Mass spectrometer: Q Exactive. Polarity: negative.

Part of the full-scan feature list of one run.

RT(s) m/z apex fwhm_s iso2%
645 279.073 3.9e4 14 -
646 283.030 1.5e5 14 -
646 236.042 1.0e5 10 -
646 383.067 6.4e4 10 -
646 125.025 2.1e5 18 -
646 299.016 1.8e5 12 -
646 133.009 1.3e5 6 -
646 422.063 7.8e4 14 -
646 160.026 7.6e4 20 -
646 317.017 6.8e4 15 -
646 132.030 6.1e4 15 -
646 179.020 5.8e4 15 -
646 241.031 5.2e4 12 -
646 245.030 4.7e4 17 -
646 139.004 4.6e4 17 -
646 173.082 4.2e4 27 -
648 334.060 2.1e5 12 -
648 206.031 5.0e5 11 -
648 364.058 3.0e5 9 -
648 394.032 2.1e5 12 -
648 174.005 2.1e5 9 -
648 320.068 1.7e5 8 -
648 130.015 1.5e5 12 -
648 178.993 1.0e5 15 -
648 405.049 7.4e4 18 -
648 359.007 6.5e4 13 -
648 225.062 6.1e4 11 -
648 101.036 5.3e4 48 -
648 204.015 5.1e4 17 -
648 367.072 5.0e4 11 -
648 319.068 4.5e4 21 -
648 254.914 4.4e4 14 -
648 293.069 4.3e4 6 -
649 382.064 4.5e5 9 -
649 369.032 8.1e4 9 -
649 480.983 5.8e4 18 -
649 412.074 4.5e4 10 -
649 71.014 5.0e5 66 -
649 353.037 2.4e5 9 -
649 198.986 1.6e5 14 -
649 365.018 1.4e5 12 -
649 132.973 1.4e5 8 -
649 174.947 1.1e5 15 -
649 236.988 1.1e5 11 -
649 112.004 9.5e4 15 -
649 285.019 9.5e4 8 -
649 296.964 8.8e4 9 -
649 158.010 7.1e4 23 -
649 273.002 7.1e4 12 -
649 193.036 7.1e4 21 -
649 364.021 6.5e4 9 -
649 350.054 5.3e4 12 -
649 159.011 4.5e4 8 -
649 203.001 4.2e4 9 -
649 240.081 4.0e4 8 -
651 318.016 3.9e5 8 -
651 321.028 3.7e5 12 -
651 333.028 3.6e5 11 -
651 362.006 2.7e5 10 -
651 376.022 1.9e5 12 -
651 274.026 1.3e5 7 -
651 332.032 9.6e4 11 -
651 320.031 9.3e4 11 -
651 392.028 9.2e4 9 -
651 348.039 8.3e4 8 -
651 373.022 4.3e4 12 -
651 276.041 4.2e4 12 -
651 216.929 9.0e4 14 -
651 374.018 8.2e4 11 -
651 394.044 7.7e4 11 -
651 345.024 6.4e4 11 -
651 247.027 5.7e4 8 -
651 224.979 5.6e4 9 -
651 460.053 4.6e4 14 -
651 315.017 4.6e4 6 -
651 244.986 4.0e4 5 -
652 78.959 2.5e5 14 -
652 277.038 1.8e5 9 -
652 201.005 1.7e5 17 -
652 194.947 1.3e5 12 -
652 229.036 1.3e5 15 -
652 137.028 5.8e4 8 -
652 463.073 5.3e4 12 -
652 314.906 5.3e4 11 -
652 476.049 4.8e4 9 -
652 307.031 4.8e4 12 -
652 322.031 3.9e4 14 -
652 463.055 3.8e4 12 -
654 318.048 1.7e5 14 -
654 445.054 1.6e5 12 -
654 168.991 5.2e5 12 -
654 446.051 1.2e5 11 -
654 305.033 9.9e4 11 -
654 347.003 9.8e4 9 -
654 505.065 4.5e4 9 -
655 86.025 1.5e5 27 -
655 88.988 1.5e5 11 -
655 507.080 7.4e4 11 -
655 553.085 6.4e4 15 -
655 153.020 5.3e4 44 -
